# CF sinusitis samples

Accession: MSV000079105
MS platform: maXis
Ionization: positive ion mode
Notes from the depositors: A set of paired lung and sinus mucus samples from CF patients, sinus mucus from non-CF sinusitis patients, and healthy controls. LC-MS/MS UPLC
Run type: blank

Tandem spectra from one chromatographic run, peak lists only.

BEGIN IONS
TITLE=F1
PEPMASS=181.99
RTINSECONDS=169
88.95 86
101.95 100
115.97 49
116.93 77
124.97 88
133.98 98
142.99 53
145.49 51
158.97 52
176.99 55
END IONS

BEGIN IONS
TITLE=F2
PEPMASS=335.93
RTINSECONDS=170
212.92 87
222.90 61
248.95 100
258.90 75
272.95 60
291.39 70
292.91 66
310.92 74
312.91 90
331.22 80
END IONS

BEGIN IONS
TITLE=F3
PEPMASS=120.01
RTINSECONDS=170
106.07 23
116.93 100
END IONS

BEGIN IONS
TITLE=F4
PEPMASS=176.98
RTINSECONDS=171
116.93 70
120.95 60
122.95 55
129.96 75
140.96 63
150.96 54
152.95 65
156.96 85
158.97 100
174.98 62
END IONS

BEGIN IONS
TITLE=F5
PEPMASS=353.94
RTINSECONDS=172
212.92 93
230.94 70
248.94 100
262.96 64
270.43 64
276.89 85
297.90 66
306.40 72
321.88 63
341.90 76
END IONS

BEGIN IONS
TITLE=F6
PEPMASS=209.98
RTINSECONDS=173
115.97 34
122.95 34
124.97 60
133.98 100
134.94 41
140.96 51
142.99 52
158.97 59
176.98 40
194.91 51
END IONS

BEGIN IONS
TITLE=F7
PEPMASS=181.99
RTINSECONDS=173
106.97 42
115.97 44
116.93 89
122.95 73
124.97 42
133.98 100
142.98 50
149.94 45
174.98 53
176.98 54
END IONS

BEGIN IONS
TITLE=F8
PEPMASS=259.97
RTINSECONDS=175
101.95 26
124.98 53
133.98 44
183.95 27
200.93 77
218.94 76
236.95 100
238.95 30
248.93 27
254.96 36
END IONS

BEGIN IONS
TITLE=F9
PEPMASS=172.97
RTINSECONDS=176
108.52 30
115.97 41
132.00 36
133.98 26
134.94 100
138.95 58
142.99 27
156.96 54
162.92 26
163.95 31
END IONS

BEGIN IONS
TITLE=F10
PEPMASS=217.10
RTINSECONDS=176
116.93 45
140.96 46
153.46 49
153.97 44
154.93 49
170.97 48
174.98 76
200.00 100
203.92 43
204.05 43
END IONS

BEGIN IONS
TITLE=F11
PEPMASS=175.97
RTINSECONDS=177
129.00 23
133.98 40
134.48 22
138.96 100
140.96 38
155.98 23
156.96 56
158.97 51
159.97 23
175.97 31
END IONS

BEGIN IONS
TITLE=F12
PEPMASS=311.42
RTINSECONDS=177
215.90 62
223.95 69
242.91 90
252.91 66
260.92 100
261.91 65
268.93 63
270.92 69
288.93 58
294.93 58
END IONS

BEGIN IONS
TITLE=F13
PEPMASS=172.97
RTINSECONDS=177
97.96 28
106.96 54
115.97 36
116.93 37
117.93 36
133.98 63
135.47 29
138.95 62
142.99 50
156.96 100
END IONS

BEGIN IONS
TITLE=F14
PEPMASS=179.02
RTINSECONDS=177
116.93 62
116.95 47
117.93 49
122.95 68
123.94 38
140.96 100
142.96 42
151.92 38
158.97 72
176.98 85
END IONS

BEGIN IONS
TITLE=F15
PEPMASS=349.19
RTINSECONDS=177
189.48 43
192.92 43
236.41 43
259.91 44
265.89 45
269.92 75
290.90 66
291.90 46
300.41 45
349.19 100
END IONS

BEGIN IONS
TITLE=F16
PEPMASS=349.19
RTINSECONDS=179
140.96 28
182.48 33
194.91 37
213.42 28
215.90 29
224.91 30
231.97 27
260.91 33
308.91 28
349.19 100
END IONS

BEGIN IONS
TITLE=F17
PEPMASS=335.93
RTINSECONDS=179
224.91 54
225.94 55
251.91 61
253.41 58
262.94 57
281.90 56
294.90 100
297.92 93
312.92 81
318.94 71
END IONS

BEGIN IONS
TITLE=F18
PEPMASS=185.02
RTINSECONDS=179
98.46 59
106.96 84
124.98 71
133.98 50
136.95 45
138.31 37
140.96 61
142.99 100
143.48 69
156.96 55
END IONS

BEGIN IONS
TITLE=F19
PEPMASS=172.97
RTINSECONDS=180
106.97 60
115.97 61
116.93 46
127.94 36
130.97 33
133.98 34
134.94 42
138.95 96
142.99 55
156.96 100
END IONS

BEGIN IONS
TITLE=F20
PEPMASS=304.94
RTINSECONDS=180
207.89 73
211.87 66
221.93 65
226.89 65
237.88 100
242.91 71
260.91 95
263.91 82
269.92 82
291.92 62
END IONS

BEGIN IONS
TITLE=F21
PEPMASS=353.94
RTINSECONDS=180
194.91 44
212.87 44
225.95 48
230.94 100
236.90 46
258.88 77
276.89 66
284.92 49
295.92 44
331.89 47
END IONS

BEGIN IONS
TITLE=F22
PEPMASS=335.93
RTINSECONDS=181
194.91 100
212.92 74
224.91 64
226.95 57
234.41 66
258.89 76
276.88 78
290.90 79
294.90 80
312.92 83
END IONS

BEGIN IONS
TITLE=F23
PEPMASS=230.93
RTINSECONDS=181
142.99 53
146.91 56
152.95 100
178.92 67
186.94 57
189.91 55
191.94 85
194.91 97
200.95 67
212.93 77
END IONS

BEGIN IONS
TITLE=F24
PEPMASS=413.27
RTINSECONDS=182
226.94 34
253.05 37
276.90 38
292.90 37
303.23 38
316.86 43
334.87 56
352.87 49
368.89 100
370.88 35
END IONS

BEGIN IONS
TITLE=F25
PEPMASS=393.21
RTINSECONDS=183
260.92 16
306.91 19
327.92 15
329.90 15
336.87 16
345.92 15
354.90 17
367.37 16
370.90 18
393.21 100
END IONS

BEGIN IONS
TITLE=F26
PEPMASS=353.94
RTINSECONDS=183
194.91 98
212.92 100
230.93 76
267.90 63
272.43 65
290.91 57
297.90 65
300.41 57
312.91 72
316.87 57
END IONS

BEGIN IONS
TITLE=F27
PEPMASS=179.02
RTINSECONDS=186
116.93 74
119.05 47
120.96 100
122.95 61
133.98 46
136.95 51
140.96 96
158.97 58
160.92 65
166.48 46
END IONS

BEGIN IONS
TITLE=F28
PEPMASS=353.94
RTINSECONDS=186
195.91 100
226.90 62
248.94 89
249.43 55
254.91 54
273.02 67
273.88 76
291.41 58
301.41 58
328.39 56
END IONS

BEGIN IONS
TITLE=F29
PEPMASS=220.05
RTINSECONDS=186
101.95 54
116.93 100
133.02 58
143.95 59
151.95 53
162.01 57
168.93 54
170.96 54
194.91 54
216.97 64
END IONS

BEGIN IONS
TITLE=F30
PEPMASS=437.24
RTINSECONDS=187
221.93 14
238.40 17
273.90 14
290.91 18
327.65 15
357.86 13
378.88 15
387.89 13
418.87 22
437.24 100
END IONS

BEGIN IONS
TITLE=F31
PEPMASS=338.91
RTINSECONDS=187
230.93 61
236.41 60
236.94 61
242.91 70
250.95 100
264.89 74
269.93 54
290.44 57
300.91 73
306.90 68
END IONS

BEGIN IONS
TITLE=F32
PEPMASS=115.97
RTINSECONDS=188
88.96 100
105.80 11
END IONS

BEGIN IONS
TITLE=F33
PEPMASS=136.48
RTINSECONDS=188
88.95 20
98.96 20
99.95 21
106.97 55
116.93 52
124.97 38
133.98 57
134.48 23
134.94 100
134.98 24
END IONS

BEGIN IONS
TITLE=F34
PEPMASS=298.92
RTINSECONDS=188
164.92 58
173.44 60
224.21 62
231.43 66
240.44 57
247.94 59
250.39 63
269.92 64
277.92 55
278.90 100
END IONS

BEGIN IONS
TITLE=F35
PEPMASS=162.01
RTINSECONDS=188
88.95 40
89.45 54
101.95 39
115.97 68
124.97 76
127.94 37
133.98 100
142.99 44
152.95 43
157.97 72
END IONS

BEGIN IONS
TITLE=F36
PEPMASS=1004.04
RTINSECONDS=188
366.14 19
702.75 12
804.17 13
809.65 13
855.57 16
862.96 13
879.62 20
909.57 12
944.00 100
945.01 34
END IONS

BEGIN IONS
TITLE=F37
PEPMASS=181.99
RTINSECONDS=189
88.95 21
97.97 34
124.97 25
133.98 100
134.94 44
140.96 28
141.97 23
142.99 24
152.95 28
168.97 28
END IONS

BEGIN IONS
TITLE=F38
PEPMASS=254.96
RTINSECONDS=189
158.93 48
164.93 38
198.92 61
212.92 61
218.94 56
230.93 62
234.94 100
236.95 95
239.94 61
248.94 38
END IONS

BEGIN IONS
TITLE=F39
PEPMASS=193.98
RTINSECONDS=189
98.98 45
110.07 49
116.93 88
134.94 100
138.97 43
152.96 65
170.96 41
172.97 53
176.93 40
183.95 60
END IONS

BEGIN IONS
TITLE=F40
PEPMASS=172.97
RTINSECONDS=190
124.98 71
127.95 25
134.94 31
134.98 32
136.95 54
138.95 100
142.99 63
154.96 38
156.96 83
166.96 26
END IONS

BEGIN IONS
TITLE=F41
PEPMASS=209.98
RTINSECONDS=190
97.96 100
106.96 40
122.95 31
124.97 67
132.90 39
133.98 72
134.94 33
140.96 43
172.97 43
176.98 28
END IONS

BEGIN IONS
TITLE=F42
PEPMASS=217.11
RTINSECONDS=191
97.99 40
101.95 50
108.96 45
133.98 49
138.96 60
140.96 51
158.97 100
183.96 47
191.94 46
200.95 49
END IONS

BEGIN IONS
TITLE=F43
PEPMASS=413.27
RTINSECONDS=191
256.88 53
274.90 57
292.90 82
328.89 49
328.93 50
336.89 43
350.87 100
352.87 43
370.89 90
372.88 51
END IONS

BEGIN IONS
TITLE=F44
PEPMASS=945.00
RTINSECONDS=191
718.68 51
733.27 35
752.73 34
795.16 56
799.66 40
805.10 37
826.66 40
842.83 48
945.00 100
945.19 35
END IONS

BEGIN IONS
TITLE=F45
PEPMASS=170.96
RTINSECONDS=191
88.95 32
97.96 38
115.97 39
116.93 100
134.94 89
142.99 70
143.98 34
152.95 40
156.96 33
158.98 34
END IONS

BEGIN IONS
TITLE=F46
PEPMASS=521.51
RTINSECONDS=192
368.49 40
377.48 39
379.83 39
388.85 51
442.49 38
446.87 52
452.01 100
456.81 40
498.54 43
507.49 59
END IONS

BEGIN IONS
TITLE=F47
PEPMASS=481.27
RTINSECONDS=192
276.90 23
330.86 22
349.36 21
364.31 24
366.83 20
371.36 24
389.86 22
423.83 21
442.97 22
481.27 100
END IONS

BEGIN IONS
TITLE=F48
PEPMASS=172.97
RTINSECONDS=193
88.95 38
89.02 37
106.96 32
116.93 79
132.01 32
134.94 43
136.94 30
138.95 38
156.96 100
158.96 32
END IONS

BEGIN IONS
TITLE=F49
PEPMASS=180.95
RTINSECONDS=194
97.96 43
98.98 48
130.96 41
134.95 100
140.96 40
144.92 43
150.96 41
152.95 41
158.97 56
176.98 76
END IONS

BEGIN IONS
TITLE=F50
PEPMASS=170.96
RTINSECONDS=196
97.96 87
115.97 54
116.94 69
124.97 40
133.98 100
134.05 43
134.94 59
152.96 65
155.97 43
163.96 44
END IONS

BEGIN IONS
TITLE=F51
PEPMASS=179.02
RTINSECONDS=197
100.95 54
101.95 58
124.95 49
128.97 55
133.98 53
135.49 53
136.98 50
140.97 66
154.96 50
158.97 100
END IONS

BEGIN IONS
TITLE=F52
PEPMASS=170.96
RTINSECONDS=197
106.97 30
116.93 100
117.93 30
124.97 35
128.96 33
133.98 43
134.94 53
145.95 28
152.96 46
154.96 28
END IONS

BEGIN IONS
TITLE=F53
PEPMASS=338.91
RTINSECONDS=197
171.97 45
204.91 39
207.88 43
242.92 40
243.91 44
256.89 43
259.87 41
269.93 74
290.90 100
301.91 40
END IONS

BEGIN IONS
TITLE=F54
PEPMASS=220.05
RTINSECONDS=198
115.01 49
115.98 49
116.93 90
134.94 100
152.95 44
158.97 47
162.97 48
198.96 46
200.01 47
201.96 46
END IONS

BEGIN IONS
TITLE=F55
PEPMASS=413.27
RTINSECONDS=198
310.91 66
316.86 80
334.87 55
338.92 53
350.88 57
352.88 40
363.89 44
368.89 44
370.89 100
372.88 54
END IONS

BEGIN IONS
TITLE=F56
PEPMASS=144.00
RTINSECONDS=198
89.45 43
98.98 32
101.95 30
106.97 100
115.97 66
116.93 48
121.08 34
124.97 38
133.98 99
134.94 70
END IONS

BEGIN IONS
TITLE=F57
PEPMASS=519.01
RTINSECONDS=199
285.89 52
359.87 55
366.87 52
370.96 55
404.50 53
433.47 53
442.49 59
451.50 91
456.84 57
507.51 100
END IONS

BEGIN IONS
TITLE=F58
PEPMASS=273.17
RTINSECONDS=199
118.00 47
158.93 69
160.91 35
191.94 62
203.92 35
217.95 35
221.93 57
224.90 38
249.92 38
273.17 100
END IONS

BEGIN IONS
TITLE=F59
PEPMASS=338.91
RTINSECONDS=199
244.92 61
260.92 59
262.87 58
290.89 89
291.40 70
296.93 100
298.91 52
299.92 89
301.04 52
307.90 52
END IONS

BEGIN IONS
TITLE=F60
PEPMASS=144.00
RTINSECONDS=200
97.96 48
97.99 44
101.95 41
106.96 100
116.93 44
120.94 36
133.98 49
134.48 58
134.95 44
135.94 43
END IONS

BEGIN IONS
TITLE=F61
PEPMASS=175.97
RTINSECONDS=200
116.93 41
116.99 35
122.95 77
136.98 37
138.95 95
140.96 100
151.96 36
156.97 95
157.44 36
172.07 35
END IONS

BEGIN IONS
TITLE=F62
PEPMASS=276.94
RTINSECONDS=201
134.94 99
152.95 75
166.91 62
194.91 96
198.96 87
216.94 68
223.94 83
230.93 91
233.91 64
234.95 100
END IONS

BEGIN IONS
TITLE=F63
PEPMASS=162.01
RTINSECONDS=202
97.96 25
101.95 33
104.01 24
116.93 33
118.94 24
125.06 24
133.98 100
134.94 63
142.99 39
146.46 25
END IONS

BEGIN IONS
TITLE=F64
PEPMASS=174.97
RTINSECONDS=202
118.92 28
131.98 30
133.97 36
134.94 52
138.95 75
154.96 36
156.96 100
160.91 29
164.46 32
174.97 95
END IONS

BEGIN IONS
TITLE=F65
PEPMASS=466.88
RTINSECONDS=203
292.91 42
317.91 45
334.87 43
336.89 43
352.88 100
370.89 54
371.89 38
371.96 50
375.89 39
382.88 59
END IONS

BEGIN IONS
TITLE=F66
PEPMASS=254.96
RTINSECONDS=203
131.00 60
165.91 50
194.95 53
198.92 100
203.93 78
216.93 74
234.95 51
236.95 64
239.94 60
252.95 76
END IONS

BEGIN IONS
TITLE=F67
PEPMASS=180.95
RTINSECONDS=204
116.93 43
120.02 40
133.00 44
134.94 74
138.97 48
140.96 78
153.85 45
154.96 46
158.97 100
176.98 64
END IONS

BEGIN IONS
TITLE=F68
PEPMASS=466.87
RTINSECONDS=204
300.39 58
312.91 51
319.86 48
330.94 48
348.89 52
348.95 60
350.88 73
351.89 58
370.88 100
396.86 49
END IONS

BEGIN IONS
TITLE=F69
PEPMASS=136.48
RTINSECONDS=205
88.95 36
97.99 45
106.97 34
115.97 36
116.47 40
116.93 100
124.97 82
133.98 100
134.98 33
136.11 63
END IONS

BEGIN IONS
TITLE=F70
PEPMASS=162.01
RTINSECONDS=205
89.45 37
97.96 39
98.96 38
101.95 72
107.46 41
124.98 72
133.98 100
134.94 67
142.98 48
152.96 51
END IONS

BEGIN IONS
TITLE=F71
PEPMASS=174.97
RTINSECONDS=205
88.96 32
120.94 32
122.95 57
133.98 64
138.95 100
152.96 35
156.97 84
158.97 53
164.97 42
174.97 34
END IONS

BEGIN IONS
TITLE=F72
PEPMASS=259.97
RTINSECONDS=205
106.97 25
124.98 41
133.98 45
199.91 44
200.93 75
216.93 37
218.94 100
234.94 33
236.95 66
248.94 30
END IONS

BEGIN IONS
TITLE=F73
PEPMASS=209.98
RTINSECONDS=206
106.96 61
120.94 36
122.95 39
133.98 100
134.94 49
140.96 63
142.99 94
158.97 59
176.98 47
194.91 48
END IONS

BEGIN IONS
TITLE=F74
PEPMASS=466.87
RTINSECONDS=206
290.57 56
294.24 59
315.41 62
316.85 58
318.86 56
351.85 79
355.12 75
359.88 66
370.89 100
383.89 59
END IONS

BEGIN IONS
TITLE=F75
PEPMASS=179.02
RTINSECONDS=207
101.95 48
115.98 46
120.96 54
123.34 48
134.94 95
140.95 52
150.96 100
154.98 48
158.97 68
176.98 75
END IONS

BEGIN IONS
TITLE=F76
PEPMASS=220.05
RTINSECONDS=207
101.95 38
103.95 42
115.97 35
119.96 38
134.94 100
144.02 51
156.98 37
162.94 38
170.97 42
176.98 42
END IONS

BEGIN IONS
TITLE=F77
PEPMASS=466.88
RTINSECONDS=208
176.99 54
274.89 72
276.89 53
312.91 83
329.80 59
336.88 56
368.88 53
370.89 88
378.90 60
388.89 100
END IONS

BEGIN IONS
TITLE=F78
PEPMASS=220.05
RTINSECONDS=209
101.95 66
115.01 34
116.93 56
134.94 54
152.96 100
183.96 40
188.93 43
199.99 36
214.01 38
216.95 33
END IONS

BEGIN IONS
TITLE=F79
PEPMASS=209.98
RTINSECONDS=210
88.95 52
106.95 35
115.97 87
122.95 39
124.98 100
133.98 65
140.96 59
142.98 50
158.97 52
194.91 51
END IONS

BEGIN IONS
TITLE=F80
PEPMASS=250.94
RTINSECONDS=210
97.00 60
164.92 55
173.93 80
200.95 54
215.44 91
216.94 55
225.18 55
230.93 73
234.95 100
236.91 55
END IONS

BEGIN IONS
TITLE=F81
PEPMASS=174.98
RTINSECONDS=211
122.95 59
124.97 36
133.98 43
134.48 34
134.94 66
138.95 93
140.96 52
156.96 73
157.97 34
174.97 100
END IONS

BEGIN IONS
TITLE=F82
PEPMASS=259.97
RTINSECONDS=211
124.98 29
133.98 18
142.99 18
172.47 17
200.93 97
218.94 49
220.94 19
234.94 22
235.94 24
236.95 100
END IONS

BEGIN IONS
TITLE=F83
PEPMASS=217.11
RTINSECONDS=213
114.99 62
134.94 50
140.96 53
142.10 55
155.45 51
156.96 87
158.97 81
191.94 76
200.00 100
202.94 55
END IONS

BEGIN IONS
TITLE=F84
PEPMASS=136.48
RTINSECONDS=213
97.96 87
106.97 43
107.46 40
107.96 45
116.93 91
124.97 38
125.47 40
133.90 38
133.98 77
134.94 100
END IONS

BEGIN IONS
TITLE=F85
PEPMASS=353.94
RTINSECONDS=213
161.01 100
204.94 63
216.89 89
248.95 90
258.90 65
277.85 66
288.28 64
294.90 90
319.90 65
330.94 75
END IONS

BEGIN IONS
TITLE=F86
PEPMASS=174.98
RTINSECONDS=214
116.93 61
117.93 37
133.98 32
134.94 100
138.95 88
156.97 53
158.97 48
162.98 40
172.97 39
174.97 59
END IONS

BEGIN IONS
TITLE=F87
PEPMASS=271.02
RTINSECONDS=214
116.00 100
195.42 69
199.05 65
206.89 61
207.44 62
208.43 64
215.44 63
225.89 62
240.44 87
246.83 75
END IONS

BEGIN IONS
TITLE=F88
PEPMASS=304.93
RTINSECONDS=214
219.96 55
226.92 41
227.89 36
241.96 43
242.44 39
248.94 40
251.93 39
252.93 36
263.91 39
269.92 100
END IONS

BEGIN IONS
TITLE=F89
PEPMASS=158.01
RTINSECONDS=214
88.96 66
97.96 56
106.96 64
115.97 54
116.93 100
124.97 63
125.48 68
130.07 63
142.99 55
143.98 74
END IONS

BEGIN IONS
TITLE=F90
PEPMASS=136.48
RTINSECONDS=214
97.96 32
97.99 23
115.97 38
116.93 100
120.92 21
120.94 24
121.09 19
128.01 18
134.95 27
134.98 26
END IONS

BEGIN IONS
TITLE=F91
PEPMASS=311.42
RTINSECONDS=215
127.54 49
142.03 49
179.91 60
215.89 50
218.91 52
224.92 72
260.93 55
269.92 100
276.91 54
292.90 50
END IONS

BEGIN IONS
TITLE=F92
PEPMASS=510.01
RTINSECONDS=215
308.91 65
388.90 100
411.78 84
419.98 60
427.34 58
427.84 55
432.85 55
454.89 57
465.34 55
472.39 55
END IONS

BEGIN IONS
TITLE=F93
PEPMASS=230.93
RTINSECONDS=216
97.99 100
125.95 35
154.95 37
158.93 41
176.94 37
183.44 37
192.94 36
194.91 70
200.95 38
202.95 43
END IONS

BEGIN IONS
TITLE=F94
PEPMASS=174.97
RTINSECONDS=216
115.97 41
116.93 62
120.95 64
122.95 49
133.98 29
134.94 85
138.95 100
140.96 39
155.97 32
156.96 69
END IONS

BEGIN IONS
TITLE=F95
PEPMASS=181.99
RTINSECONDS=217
102.96 37
106.96 31
122.95 51
127.98 33
133.98 40
134.94 100
143.94 37
158.97 46
170.97 43
176.98 59
END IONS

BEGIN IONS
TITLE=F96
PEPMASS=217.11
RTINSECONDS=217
119.96 62
124.99 61
140.96 100
158.99 64
162.93 61
164.44 73
191.06 65
191.95 80
195.44 61
217.11 80
END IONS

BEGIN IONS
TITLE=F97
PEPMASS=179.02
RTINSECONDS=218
101.95 29
117.43 42
120.95 47
122.95 64
124.02 27
134.94 100
143.04 28
158.97 31
159.98 33
174.47 34
END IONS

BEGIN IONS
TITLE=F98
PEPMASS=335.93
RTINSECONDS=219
212.92 48
267.92 51
268.88 53
274.89 100
278.90 55
292.90 74
300.89 50
312.91 69
322.35 49
330.93 88
END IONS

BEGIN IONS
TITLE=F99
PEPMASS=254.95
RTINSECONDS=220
158.93 47
178.92 47
184.90 49
203.92 49
212.45 45
216.94 70
217.92 45
231.43 47
234.94 100
254.96 61
END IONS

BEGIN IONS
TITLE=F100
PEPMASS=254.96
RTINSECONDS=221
176.94 43
185.91 35
196.92 41
200.93 42
212.94 48
216.94 48
234.95 100
238.93 36
240.95 37
252.95 53
END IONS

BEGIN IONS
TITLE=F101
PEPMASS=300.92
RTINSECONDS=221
129.66 50
175.92 51
194.91 100
214.93 46
216.92 48
237.94 48
239.94 48
243.41 45
259.92 47
269.91 56
END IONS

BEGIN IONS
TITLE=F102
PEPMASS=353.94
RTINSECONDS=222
193.95 49
248.95 46
250.94 44
258.89 100
260.92 52
271.91 43
274.90 44
285.55 45
294.90 59
312.92 97
END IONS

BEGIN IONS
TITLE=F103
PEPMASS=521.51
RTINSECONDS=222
386.48 45
386.61 47
388.90 69
408.41 49
428.84 51
451.50 76
464.99 51
502.44 46
504.20 48
507.50 100
END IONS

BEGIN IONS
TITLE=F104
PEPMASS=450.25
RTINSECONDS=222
125.03 45
309.19 50
330.34 46
352.88 47
354.91 48
356.97 50
380.86 47
387.37 55
390.91 90
450.25 100
END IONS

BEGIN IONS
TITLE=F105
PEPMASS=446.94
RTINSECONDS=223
267.11 65
291.94 63
292.90 100
312.85 62
325.39 56
329.88 62
363.20 56
370.89 79
388.87 64
388.92 65
END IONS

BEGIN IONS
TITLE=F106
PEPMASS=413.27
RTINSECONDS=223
222.62 58
292.91 73
294.91 80
331.91 59
334.87 100
350.88 78
351.88 89
352.87 67
368.89 86
388.89 63
END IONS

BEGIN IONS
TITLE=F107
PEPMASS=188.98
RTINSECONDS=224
97.52 73
110.97 75
116.93 73
117.04 96
134.95 84
140.96 78
153.97 100
154.97 80
171.05 69
176.98 69
END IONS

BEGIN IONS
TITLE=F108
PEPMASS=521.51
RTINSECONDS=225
368.98 47
398.84 45
402.81 51
427.85 53
433.48 47
442.48 45
443.00 52
480.49 59
498.50 83
507.50 100
END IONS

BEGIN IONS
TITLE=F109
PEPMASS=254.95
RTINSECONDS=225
165.43 40
182.94 46
190.94 40
194.91 51
198.92 100
200.93 41
201.93 40
222.04 43
234.53 48
234.94 45
END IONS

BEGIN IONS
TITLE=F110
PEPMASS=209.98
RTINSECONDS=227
107.46 22
115.97 21
120.95 24
124.98 34
133.98 61
140.96 100
142.98 42
158.97 39
160.90 21
176.98 51
END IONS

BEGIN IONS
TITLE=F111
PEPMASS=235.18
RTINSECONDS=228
101.95 51
133.02 51
169.97 74
173.93 46
175.94 46
193.95 45
200.93 100
209.96 45
218.94 61
234.94 98
END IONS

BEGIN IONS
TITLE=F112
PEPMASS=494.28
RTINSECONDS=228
122.07 40
308.90 47
331.87 40
352.88 51
372.89 38
440.92 56
450.82 42
468.91 37
486.81 43
494.27 100
END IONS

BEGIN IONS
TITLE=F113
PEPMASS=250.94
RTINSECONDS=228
162.94 65
173.93 58
180.92 62
189.00 60
191.94 100
198.92 56
200.95 85
216.93 65
234.94 91
242.44 58
END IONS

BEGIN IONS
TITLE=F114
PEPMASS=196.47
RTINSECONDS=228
115.53 24
138.95 84
139.96 26
147.49 25
156.97 100
157.96 25
162.96 33
170.97 29
174.98 34
175.98 26
END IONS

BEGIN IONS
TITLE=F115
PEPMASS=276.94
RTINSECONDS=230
134.94 100
170.97 45
180.95 45
183.92 47
194.91 51
216.94 52
230.94 49
231.93 68
236.95 44
246.93 41
END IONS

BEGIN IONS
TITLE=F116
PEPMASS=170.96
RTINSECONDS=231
88.95 32
116.93 100
118.93 34
124.97 41
133.98 28
134.94 45
136.94 37
138.95 29
152.95 87
170.98 29
END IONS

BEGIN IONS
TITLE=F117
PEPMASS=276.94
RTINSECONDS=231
134.94 74
166.97 58
170.90 53
179.00 82
198.94 61
206.95 53
211.90 57
234.95 100
237.91 55
259.97 79
END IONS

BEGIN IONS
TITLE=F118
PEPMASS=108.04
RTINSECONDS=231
106.07 91
108.08 100
END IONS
